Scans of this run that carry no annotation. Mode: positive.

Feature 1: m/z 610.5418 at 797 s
m/z;Abund
313.322;100
593.135;37
575.917;36
354.911;34
182.146;28
273.269;27
283.178;22
575.356;19
339.227;17
341.075;14
592.321;14
263.323;10
286.315;10
213.132;8
381.273;4
565.455;3
536.636;3
200.091;3

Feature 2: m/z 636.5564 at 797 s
m/z;Abund
601.675;100
619.610;86
600.944;71
308.276;26
493.361;24
337.237;16
251.144;13
301.314;11
351.399;10
336.321;9
339.091;5
381.273;5

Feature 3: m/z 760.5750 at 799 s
m/z;Abund
183.979;100
184.977;27
185.952;11

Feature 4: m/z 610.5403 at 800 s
m/z;Abund
593.573;100
337.312;78
575.466;73
299.067;44
406.435;23
311.186;15
313.356;15
573.371;13
432.410;9
311.961;7
227.091;4
291.273;3

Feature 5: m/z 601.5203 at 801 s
m/z;Abund
319.211;100
265.164;77
263.177;74
527.440;49
339.241;46
245.125;40
545.432;31
320.218;28
148.990;27
337.212;26
175.026;21
163.045;21
161.018;20
509.430;20
321.197;20
247.205;19
264.189;18
189.016;17

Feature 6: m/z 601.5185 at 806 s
m/z;Abund
319.197;100
263.187;71
265.154;61
527.411;43
339.219;42
320.217;36
245.150;34
545.413;31
337.224;29
163.023;23
175.031;23
264.158;22
509.381;22
247.140;20
149.000;20
161.043;19
544.447;18
338.198;18

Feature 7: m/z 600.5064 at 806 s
m/z;Abund
319.222;100
263.178;68
320.196;50
337.236;40
245.174;29
526.411;29
544.443;28
525.493;27
313.215;25
175.018;23
543.394;23
264.182;22
163.019;22
338.220;21
508.540;19
161.018;18
317.192;17
148.987;17

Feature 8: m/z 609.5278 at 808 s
m/z;Abund
553.402;100
574.470;76
293.234;58
592.711;57
496.401;55
283.352;29
592.134;22
497.410;18
377.048;17
225.134;15
591.508;14
273.083;14
299.229;13
227.237;10
552.455;5

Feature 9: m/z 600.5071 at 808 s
m/z;Abund
319.208;100
263.186;63
320.228;35
337.211;32
245.140;31
544.505;23
525.414;23
543.483;22
338.237;21
526.460;20
313.255;20
163.028;17
264.169;17
175.031;16
317.181;16
177.034;15
148.986;15
507.360;14

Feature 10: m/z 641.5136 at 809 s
m/z;Abund
623.441;100
549.420;39
311.131;34
313.168;30
359.219;27
285.297;22
339.226;20
283.323;18
293.128;15
337.195;12
287.173;11
531.391;10
360.261;10
267.144;9
269.274;9
385.231;8
567.480;7
361.342;7

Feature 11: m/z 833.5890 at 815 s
m/z;Abund
773.250;100
774.536;94
522.393;52
550.328;33
504.317;28
551.393;20
649.471;15
650.402;11
611.640;6
568.390;6
523.529;5
549.088;5
506.408;4
772.619;4
678.021;3
548.480;3
234.902;3
671.381;3

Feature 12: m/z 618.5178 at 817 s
m/z;Abund
599.470;100
600.456;87
525.468;20
526.467;14
543.490;13
544.468;10
519.432;9
505.407;8
533.375;6
561.452;5
520.391;5
534.339;5
562.480;4
506.423;4
491.329;4
507.426;4
547.375;4
339.297;4

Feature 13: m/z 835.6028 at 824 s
m/z;Abund
551.460;100
525.098;74
550.436;58
506.553;39
694.640;37
524.373;32
747.334;29
568.485;24
418.845;24
652.449;23
553.450;21
523.098;21
552.317;16
507.538;16
232.992;14
650.708;14
569.369;13
197.988;12

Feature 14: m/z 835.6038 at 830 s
m/z;Abund
525.452;100
628.139;89
737.540;84
550.637;76
737.030;68
551.230;60
507.492;59
524.635;53
775.396;52
569.369;52
694.372;47
523.573;47
552.372;45
579.547;41
553.450;32
571.456;26
491.208;25
652.501;22

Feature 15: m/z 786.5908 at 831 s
m/z;Abund
183.985;100
185.016;20
185.971;11
506.422;1
504.311;1
502.277;1

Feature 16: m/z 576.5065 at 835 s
m/z;Abund
320.174;100
313.204;97
319.140;92
502.588;83
264.096;81
314.374;61
163.043;56
263.136;40
175.059;34
135.083;32
336.251;30
246.088;29
189.100;29
161.027;27
266.145;27
165.096;23
151.056;23
502.027;22

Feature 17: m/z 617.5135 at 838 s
m/z;Abund
599.448;100
525.453;19
543.432;10
519.338;7
533.374;7
505.394;6
491.278;4
561.444;3
339.215;3
547.427;3
507.393;3
581.463;3
261.157;3
387.326;3
335.293;3
317.179;2
501.344;2
359.262;2

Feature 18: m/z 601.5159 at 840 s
m/z;Abund
319.218;100
263.147;74
320.211;56
265.194;53
527.456;41
339.237;39
545.410;34
245.139;32
337.213;28
163.020;28
526.419;28
264.120;21
544.406;20
149.035;20
161.026;19
321.227;19
175.029;18
509.386;17

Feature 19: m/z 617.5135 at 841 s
m/z;Abund
599.451;100
525.436;17
543.403;11
519.335;7
505.478;6
533.384;6
507.401;4
491.364;4
561.436;4
581.495;3
339.194;3
317.163;3
359.286;3
547.397;3
373.276;3
337.222;2
335.261;2
261.197;2

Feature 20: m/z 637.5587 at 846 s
m/z;Abund
602.539;100
620.385;52
338.240;25
359.285;18
301.178;13
382.345;5
337.093;4
480.497;4
303.233;3
322.240;2
340.404;2
339.328;2
383.318;2
221.273;1
621.091;1
209.182;1

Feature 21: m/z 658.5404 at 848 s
m/z;Abund
313.288;100
641.634;27
385.413;23
640.479;14
345.340;10
623.547;10
189.101;9
528.590;7
237.096;7
317.228;7
314.128;5
337.315;4
293.320;4
201.182;2
527.545;1

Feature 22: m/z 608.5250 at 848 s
m/z;Abund
573.402;100
591.310;87
337.024;22
552.395;22
311.204;16
313.154;14
551.262;9
335.297;8
495.950;7
339.413;4
590.356;3
524.372;3
421.726;3
591.943;3
247.259;2
465.374;2
261.188;2
243.253;1

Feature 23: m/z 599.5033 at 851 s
m/z;Abund
319.176;100
337.237;53
263.128;50
525.431;34
245.236;29
543.462;28
339.345;25
317.175;21
313.195;19
163.031;18
175.024;17
507.482;17
148.996;13
161.017;12
301.323;12
189.091;11
177.068;9
146.992;9

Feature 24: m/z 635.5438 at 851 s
m/z;Abund
618.481;100
617.497;77
600.483;25
337.199;19
599.452;17
338.237;9
339.239;5
335.215;2
340.311;2
313.226;2
336.212;2

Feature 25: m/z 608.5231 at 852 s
m/z;Abund
552.357;100
573.554;44
337.325;24
591.073;23
591.604;17
326.168;16
266.287;15
538.433;13
371.673;12
315.163;12
244.859;8
534.550;7
335.314;5
339.422;5
496.590;4
590.136;3
281.182;2

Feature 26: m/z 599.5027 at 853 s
m/z;Abund
319.207;100
263.152;62
337.227;55
525.420;41
245.125;36
543.440;32
339.258;31
317.208;29
313.245;25
175.016;23
507.470;19
162.997;18
161.053;16
149.023;15
189.056;14
581.435;13
159.014;13
301.204;12

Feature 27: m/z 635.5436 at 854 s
m/z;Abund
618.454;100
617.531;34
600.487;26
337.207;14
338.245;9
599.470;7
340.274;3
339.220;2
335.293;1
336.171;1
313.281;1

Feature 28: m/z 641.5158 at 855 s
m/z;Abund
311.150;100
313.206;90
623.437;53
293.155;50
385.192;27
227.162;12
359.180;11
269.208;10
360.120;9
549.409;8
283.262;8
213.026;7
367.139;5
223.082;5
303.169;5
185.039;5
237.089;5
251.144;4

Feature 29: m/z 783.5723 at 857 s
m/z;Abund
183.984;100
184.951;14
628.627;11
724.228;4
578.142;2
526.414;2
627.178;2
544.376;2
478.120;1
685.077;1
603.361;1
342.370;1
585.520;1

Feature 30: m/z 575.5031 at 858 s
m/z;Abund
319.215;100
313.213;64
263.135;52
245.158;26
501.411;21
239.069;18
149.008;16
162.989;15
265.231;14
237.157;13
175.066;13
161.063;12
135.015;10
301.191;10
189.096;10
147.006;10
339.237;10
177.032;9

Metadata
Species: Mus musculus
Mass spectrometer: LTQ-FT Thermo Scientific
Run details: genotype: wild type; treatment: fasted, normal chow diet; method: phospholipid positive mode LC-MS, FT-ICR; material: hepatocyte lipid droplets
Dataset: MetaboLights MTBLS26 - GNPS Lipidomic analysis of lipid droplets from murine hepatocytes reveals distinct signatures for nutritional stress.
